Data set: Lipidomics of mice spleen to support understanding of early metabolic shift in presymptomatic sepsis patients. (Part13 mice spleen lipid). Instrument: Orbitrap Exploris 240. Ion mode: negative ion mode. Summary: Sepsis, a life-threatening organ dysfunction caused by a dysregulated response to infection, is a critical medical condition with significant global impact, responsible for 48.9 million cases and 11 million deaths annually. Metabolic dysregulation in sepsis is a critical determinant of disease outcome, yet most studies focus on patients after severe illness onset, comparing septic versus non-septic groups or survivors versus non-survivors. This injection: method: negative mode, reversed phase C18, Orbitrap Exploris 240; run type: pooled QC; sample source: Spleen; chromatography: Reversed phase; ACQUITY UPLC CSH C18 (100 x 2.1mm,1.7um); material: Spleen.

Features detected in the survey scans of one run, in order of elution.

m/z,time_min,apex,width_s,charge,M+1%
219.845,0.53,1.3e6,6,-,-
221.842,0.53,8.0e5,8,-,-
207.837,0.54,1.8e6,3,-,-
201.802,0.54,1.7e6,3,-,-
205.840,0.54,1.6e6,3,-,-
257.819,0.54,7.8e5,3,-,-
255.822,0.54,7.4e5,3,-,-
209.834,0.54,5.5e5,3,-,-
222.811,0.55,2.1e6,2,-,-
228.846,0.55,7.9e5,3,-,-
242.898,0.55,6.5e5,3,-,-
230.843,0.55,5.3e5,3,-,-
244.895,0.55,4.5e5,3,-,-
278.828,0.55,2.9e5,2,-,-
267.074,0.57,2.9e5,3,-,-
221.025,0.61,3.8e5,8,-,-
282.989,0.62,1.2e6,5,1,11
451.016,0.63,7.3e5,3,1,30
461.977,0.63,6.1e5,3,1,28
228.960,0.63,4.7e5,6,-,-
300.999,0.63,4.6e5,5,-,-
301.914,0.63,4.1e5,6,-,-
293.882,0.63,3.8e5,7,-,-
224.027,0.64,9.4e5,5,-,-
339.955,0.64,8.5e5,5,1,17
479.030,0.64,7.3e5,4,1,33
387.000,0.64,7.0e5,4,1,24
283.006,0.64,6.2e5,5,-,-
403.031,0.64,5.8e5,4,1,25
421.956,0.64,5.3e5,5,1,29
291.885,0.64,4.8e5,6,-,-
507.983,0.64,4.7e5,4,1,24
431.985,0.64,4.3e5,5,1,27
405.925,0.64,3.5e5,5,1,22
230.958,0.64,3.4e5,6,-,-
459.998,0.65,1.2e6,5,1,36
309.963,0.65,1.1e6,5,1,17
225.008,0.65,8.7e5,4,-,-
225.025,0.65,7.3e5,5,-,-
365.903,0.65,6.3e5,6,1,24
219.060,0.65,4.2e5,5,-,-
497.954,0.65,4.2e5,4,1,40
325.017,0.65,2.8e5,5,-,-
535.996,0.66,1.6e6,5,1,46
329.927,0.66,1.5e6,6,1,22
384.000,0.66,1.4e6,4,1,30
375.932,0.66,1.3e6,5,1,20
319.080,0.66,1.1e6,5,1,14
282.010,0.66,7.5e5,5,-,-
299.027,0.66,6.6e5,5,-,-
301.931,0.66,6.4e5,5,1,18
385.961,0.66,6.3e5,5,1,25
241.039,0.66,5.9e5,5,-,-
355.047,0.66,3.6e5,4,1,18
507.043,0.66,3.4e5,5,1,38
299.934,0.67,1.8e6,5,-,-
289.906,0.67,6.8e5,6,1,12
327.976,0.68,3.2e5,5,-,-
210.950,0.70,4.2e5,12,-,-
610.015,0.71,6.2e5,5,1,57
256.955,0.71,4.0e5,8,-,-
534.018,0.71,2.9e5,4,1,46
439.922,0.72,8.0e5,3,-,-
441.919,0.72,7.3e5,3,1,24
401.950,0.72,4.7e5,3,1,18
407.939,0.72,4.1e5,3,-,-
426.952,0.72,3.4e5,4,-,-
684.034,0.73,1.7e6,3,1,57
300.963,0.73,1.5e6,4,1,13
323.969,0.73,5.7e5,5,-,-
686.012,0.73,4.6e5,3,1,57
371.041,0.73,3.9e5,6,-,-
325.967,0.73,3.3e5,4,-,-
304.958,0.73,2.8e5,4,-,-
299.043,0.74,2.3e6,4,1,15
317.037,0.74,1.1e6,5,-,-
433.006,0.74,1.0e6,4,1,21
420.250,0.74,7.5e5,3,-,-
253.145,0.74,3.9e5,3,-,-
451.930,0.74,3.9e5,5,-,-
267.002,0.74,3.4e5,5,-,-
315.058,0.75,1.9e6,3,1,21
373.045,0.75,1.2e6,4,-,-
574.038,0.75,8.9e5,3,1,26
351.034,0.75,8.7e5,5,1,24
374.244,0.75,8.0e5,3,-,-
203.087,0.75,7.7e5,14,-,-
538.062,0.75,6.5e5,3,-,-
209.155,0.75,4.4e5,3,-,-
540.058,0.75,3.8e5,3,-,-
434.872,0.75,3.6e5,22,-,-
493.242,0.75,3.3e5,4,-,-
421.226,0.75,3.2e5,3,-,-
226.007,0.76,2.2e6,3,1,11
503.085,0.76,2.1e6,4,1,36
224.027,0.76,2.0e6,5,1,11
227.004,0.76,1.7e6,3,-,-
357.013,0.76,1.7e6,3,1,22
375.024,0.76,1.2e6,6,1,29
433.964,0.76,1.1e6,5,1,25
423.936,0.76,7.7e5,5,1,27
405.011,0.76,6.4e5,5,-,-
339.074,0.76,5.9e5,3,-,-
338.984,0.76,5.5e5,3,-,-
241.056,0.76,4.6e5,4,-,-
429.050,0.76,4.4e5,5,-,-
447.063,0.76,4.4e5,3,-,-
339.056,0.76,4.0e5,4,-,-
361.063,0.76,3.5e5,4,-,-
487.112,0.76,3.3e5,3,-,-
579.066,0.76,2.8e5,3,-,-
608.036,0.77,2.3e6,5,1,54
449.951,0.77,1.5e6,3,1,30
321.982,0.77,1.3e6,5,1,24
459.980,0.77,1.1e6,3,1,23
530.042,0.77,7.6e5,5,1,50
381.987,0.77,7.5e5,5,-,-
240.059,0.77,6.1e5,4,-,-
517.986,0.77,4.0e5,3,-,-
371.958,0.78,6.6e5,5,-,-
265.148,0.78,6.0e5,5,-,-
327.034,0.78,5.7e5,5,-,-
399.035,0.78,4.4e5,7,-,-
329.030,0.78,4.0e5,5,-,-
261.115,0.78,3.1e5,3,-,-
363.924,0.79,3.0e6,6,1,24
461.019,0.79,1.1e6,3,1,24
301.006,0.79,8.6e5,4,1,15
505.047,0.79,7.7e5,4,1,30
414.995,0.79,6.9e5,3,-,-
444.988,0.79,5.9e5,4,1,30
367.918,0.79,5.2e5,6,-,-
396.959,0.79,5.2e5,5,-,-
328.956,0.79,5.1e5,4,-,-
479.943,0.79,4.8e5,3,-,-
377.947,0.79,4.5e5,5,-,-
668.003,0.79,4.2e5,5,1,68
758.053,0.79,3.9e5,3,1,73
517.918,0.79,3.5e5,2,-,-
553.963,0.79,3.5e5,5,1,58
515.920,0.79,2.7e5,3,-,-
568.014,0.80,1.9e6,3,1,34
549.090,0.80,1.4e6,2,1,44
297.153,0.80,7.8e5,5,1,21
490.993,0.80,6.2e5,6,-,-
463.912,0.80,3.7e5,4,-,-
293.087,0.82,4.5e5,4,-,-
523.970,0.82,3.1e5,3,-,-
685.054,0.82,3.0e5,4,-,-
373.039,0.83,2.4e6,4,1,21
419.959,0.83,2.3e6,4,1,24
285.065,0.83,2.0e6,3,1,13
818.110,0.83,1.9e6,3,1,70
603.991,0.83,1.1e6,3,1,48
283.067,0.83,9.1e5,3,-,-
451.016,0.83,7.8e5,4,1,22
565.012,0.83,5.8e5,8,1,52
367.987,0.83,4.5e5,4,-,-
413.923,0.83,4.4e5,4,-,-
417.046,0.83,4.3e5,4,-,-
401.993,0.83,4.1e5,4,1,30
623.053,0.83,4.0e5,3,-,-
481.960,0.83,3.6e5,7,-,-
389.076,0.83,3.4e5,4,-,-
607.986,0.83,3.2e5,3,-,-
417.962,0.83,3.0e5,5,-,-
409.930,0.84,2.5e6,4,1,24
429.987,0.84,1.2e6,4,1,21
399.901,0.84,1.0e6,4,1,17
415.086,0.84,6.2e5,4,-,-
622.052,0.84,5.3e5,3,-,-
391.963,0.84,4.6e5,4,-,-
469.941,0.84,4.6e5,4,1,23
403.895,0.84,3.3e5,4,-,-
653.101,0.84,3.0e5,5,1,56
459.912,0.84,3.0e5,4,-,-
487.993,0.85,2.6e6,7,1,33
682.054,0.85,1.2e6,5,1,62
511.162,0.85,8.7e5,3,1,43
540.115,0.85,8.0e5,3,-,-
530.086,0.85,7.6e5,3,1,47
627.981,0.85,4.1e5,6,1,48
638.010,0.85,3.6e5,4,1,50
461.001,0.86,1.7e6,4,1,27
317.101,0.86,1.3e6,3,-,-
655.062,0.86,1.1e6,3,-,-
414.995,0.86,8.2e5,4,1,27
673.987,0.86,7.3e5,3,-,-
495.048,0.86,5.9e5,3,1,40
345.031,0.86,4.9e5,3,-,-
742.022,0.86,4.1e5,3,1,54
325.996,0.86,3.9e5,4,-,-
336.025,0.86,3.8e5,3,-,-
423.891,0.86,3.7e5,5,-,-
309.174,0.86,3.2e5,3,-,-
469.897,0.86,3.2e5,3,-,-
609.057,0.86,3.2e5,3,-,-
433.920,0.86,3.0e5,4,-,-
425.888,0.86,2.9e5,3,-,-
311.169,0.88,1.9e6,4,1,18
300.026,0.88,1.4e6,5,-,-
642.033,0.88,1.1e6,3,-,-
623.109,0.88,1.1e6,3,1,52
301.023,0.88,9.8e5,4,1,17
712.029,0.88,7.5e5,2,-,-
592.004,0.88,6.8e5,4,1,58
702.000,0.88,3.8e5,3,-,-
425.053,0.88,3.8e5,7,-,-
503.069,0.88,3.0e5,5,1,42
703.998,0.88,2.9e5,2,-,-
313.078,0.89,2.3e6,3,1,20
388.155,0.89,1.6e6,4,1,24
756.073,0.89,1.2e6,3,1,74
396.001,0.89,1.0e6,3,1,27
507.983,0.89,9.6e5,3,1,37
451.966,0.89,9.4e5,5,1,24
445.976,0.89,8.4e5,7,1,36
651.122,0.89,8.2e5,3,-,-
497.954,0.89,7.9e5,5,1,38
697.127,0.89,6.4e5,3,1,62
456.005,0.89,5.5e5,7,1,44
460.949,0.89,4.9e5,10,-,-
716.052,0.89,4.7e5,3,1,61
473.054,0.89,4.6e5,5,1,49
678.080,0.89,4.5e5,4,-,-
679.081,0.89,3.6e5,3,-,-
563.051,0.89,3.4e5,3,-,-
462.946,0.89,3.2e5,3,1,29
685.073,0.89,3.1e5,2,-,-
441.937,0.90,1.3e6,10,1,21
470.978,0.90,7.9e5,7,1,28
479.029,0.90,4.6e5,4,1,41
497.034,0.90,3.6e5,7,-,-
525.988,0.90,3.1e5,7,-,-
606.056,0.91,4.8e5,6,1,61
740.042,0.91,4.4e5,3,1,69
445.059,0.91,3.1e5,7,1,30
209.013,0.92,1.3e6,3,-,-
666.059,0.92,8.9e5,4,1,55
443.985,0.92,7.5e5,3,1,31
415.032,0.93,2.6e6,4,1,29
433.956,0.93,1.3e6,4,1,35
423.927,0.93,6.2e5,3,1,25
473.073,0.96,4.8e5,5,1,32
219.845,0.96,3.3e5,8,-,-
210.950,0.97,5.4e5,10,-,-
225.025,0.97,4.1e5,6,-,-
491.998,0.97,3.1e5,3,1,31
325.184,0.98,1.4e6,6,1,16
224.027,0.98,5.1e5,6,1,12
519.006,0.99,6.4e5,8,1,43
537.931,0.99,5.1e5,8,1,47
547.960,0.99,4.3e5,7,1,35
533.058,1.00,1.9e6,5,1,43
612.330,1.00,1.8e6,4,1,38
551.983,1.00,1.8e6,5,1,45
562.012,1.00,1.6e6,5,1,42
497.910,1.00,1.6e6,4,1,33
501.099,1.00,3.5e5,4,1,27
517.967,1.01,1.6e6,3,1,36
740.042,1.01,1.4e6,3,1,68
538.315,1.01,5.8e5,6,1,31
501.904,1.01,3.2e5,3,-,-
511.933,1.01,3.0e5,3,-,-
681.076,1.02,2.6e6,3,1,57
359.084,1.02,1.9e6,6,1,30
716.052,1.02,8.2e5,3,1,62
651.122,1.02,6.3e5,3,1,60
401.052,1.02,4.8e5,6,-,-
349.055,1.02,3.5e5,3,-,-
573.908,1.03,3.5e5,5,1,28
524.278,1.04,2.9e6,4,1,30
756.072,1.04,2.4e6,3,1,64
816.040,1.04,9.9e5,5,1,63
565.012,1.04,9.6e5,4,1,42
759.072,1.04,6.6e5,3,-,-
475.053,1.04,6.1e5,5,-,-
579.065,1.04,4.9e5,6,-,-
793.050,1.04,3.6e5,3,-,-
295.228,1.04,3.1e5,5,-,-
357.014,1.04,3.0e5,8,-,-
533.997,1.05,1.9e6,3,1,32
431.032,1.05,1.0e6,5,1,27
517.935,1.05,1.0e6,5,-,-
906.090,1.05,8.2e5,3,1,85
893.040,1.05,6.4e5,3,-,-
527.964,1.05,4.2e5,3,-,-
656.318,1.05,4.1e5,4,-,-
495.048,1.05,4.1e5,5,-,-
479.047,1.05,3.6e5,3,-,-
449.043,1.06,2.0e6,3,1,36
203.087,1.06,1.9e6,3,-,-
599.060,1.06,1.6e6,3,1,40
671.099,1.06,1.2e6,3,-,-
521.081,1.06,9.4e5,3,1,48
393.069,1.06,8.3e5,4,-,-
375.024,1.06,7.9e5,3,-,-
452.071,1.06,7.2e5,3,1,39
555.027,1.06,5.9e5,3,-,-
477.050,1.06,5.7e5,5,-,-
718.287,1.06,3.8e5,5,-,-
536.947,1.06,3.8e5,5,-,-
201.071,1.06,3.7e5,5,-,-
787.145,1.06,3.3e5,3,-,-
343.227,1.06,2.9e5,5,-,-
801.137,1.08,1.3e6,3,1,61
345.032,1.08,1.2e6,3,-,-
317.037,1.08,8.6e5,3,-,-
439.076,1.08,8.5e5,3,-,-
203.074,1.08,5.3e5,3,-,-
876.081,1.08,4.6e5,3,1,73
445.084,1.08,3.7e5,6,1,44
487.021,1.08,3.0e5,5,-,-
573.033,1.08,2.8e5,5,-,-
552.273,1.09,1.3e6,3,-,-
614.346,1.09,4.5e5,3,-,-
423.073,1.09,3.4e5,4,-,-
518.936,1.09,3.0e5,5,-,-
694.288,1.09,2.9e5,3,-,-
845.165,1.10,1.5e6,5,1,59
530.024,1.10,7.4e5,5,1,35
814.061,1.10,7.4e5,5,1,71
470.020,1.10,7.2e5,4,1,41
826.117,1.10,5.4e5,3,1,66
630.236,1.10,3.6e5,2,-,-
516.025,1.10,3.5e5,3,-,-
546.073,1.10,3.3e5,5,-,-
582.002,1.11,1.1e6,5,1,42
864.089,1.11,1.0e6,5,1,76
571.973,1.11,9.8e5,6,1,51
339.200,1.11,7.1e5,7,1,22
553.048,1.11,6.6e5,5,1,53
547.073,1.11,5.3e5,5,-,-
475.071,1.11,3.9e5,5,-,-
477.068,1.11,3.8e5,4,1,28
519.078,1.11,3.0e5,5,-,-
491.012,1.11,2.7e5,3,-,-
535.019,1.12,2.5e6,4,1,31
319.228,1.12,1.9e6,4,1,20
860.066,1.12,8.2e5,3,1,72
519.995,1.12,7.8e5,7,1,44
850.037,1.12,4.8e5,3,1,83
515.958,1.13,8.8e5,6,1,30
476.278,1.13,7.6e5,3,1,24
544.997,1.13,5.3e5,6,1,38
543.915,1.13,3.6e5,3,-,-
534.969,1.13,3.4e5,5,-,-
497.910,1.13,3.3e5,4,-,-
545.912,1.13,3.0e5,3,1,36
393.105,1.13,3.0e5,3,-,-
600.008,1.13,2.9e5,5,1,42
571.053,1.13,2.9e5,6,-,-
553.945,1.13,2.7e5,3,1,34
528.273,1.14,2.5e6,3,1,28
533.059,1.14,2.0e6,7,1,47
551.983,1.14,1.8e6,7,1,49
562.012,1.14,1.7e6,5,1,36
526.293,1.14,7.4e5,3,1,29
499.907,1.14,3.0e5,5,-,-
617.934,1.17,7.6e5,3,1,43
627.963,1.17,5.2e5,3,1,39
581.043,1.17,4.0e5,3,1,36
590.346,1.18,7.4e5,4,1,27
551.051,1.20,5.9e5,3,1,35
554.289,1.20,2.8e5,3,1,33
591.986,1.21,5.5e5,5,1,49
583.955,1.21,5.3e5,9,-,-
582.958,1.21,4.4e5,4,-,-
587.960,1.21,2.9e5,9,-,-
297.047,1.22,1.6e6,4,-,-
298.047,1.22,4.0e5,3,-,-
593.025,1.23,2.8e5,5,1,45
626.002,1.24,1.4e6,5,1,50
607.077,1.24,1.3e6,5,1,49
636.031,1.24,1.1e6,5,1,53
489.050,1.27,2.9e6,4,1,35
507.975,1.27,2.0e6,4,1,36
518.004,1.27,9.3e5,4,1,41
497.946,1.27,9.1e5,4,1,34
283.031,1.27,5.8e5,4,-,-
563.033,1.28,1.5e6,4,1,40
571.929,1.28,6.7e5,4,-,-
573.926,1.28,5.4e5,4,-,-
205.840,1.29,2.8e5,12,-,-
206.973,1.31,2.6e6,17,-,-
473.282,1.31,7.9e5,5,1,30
210.950,1.31,7.2e5,17,-,-
256.955,1.31,6.6e5,16,-,-
219.845,1.31,5.4e5,13,-,-
221.842,1.31,3.7e5,13,-,-
221.025,1.31,2.9e5,18,-,-
616.362,1.32,4.4e5,4,1,36
566.346,1.34,1.9e6,5,-,-
597.988,1.35,1.2e6,4,1,43
591.955,1.35,1.0e6,4,1,38
526.091,1.35,9.3e5,3,1,44
927.197,1.35,9.0e5,3,1,80
551.069,1.35,8.5e5,3,1,45
376.042,1.35,7.8e5,3,-,-
417.135,1.35,5.3e5,5,-,-
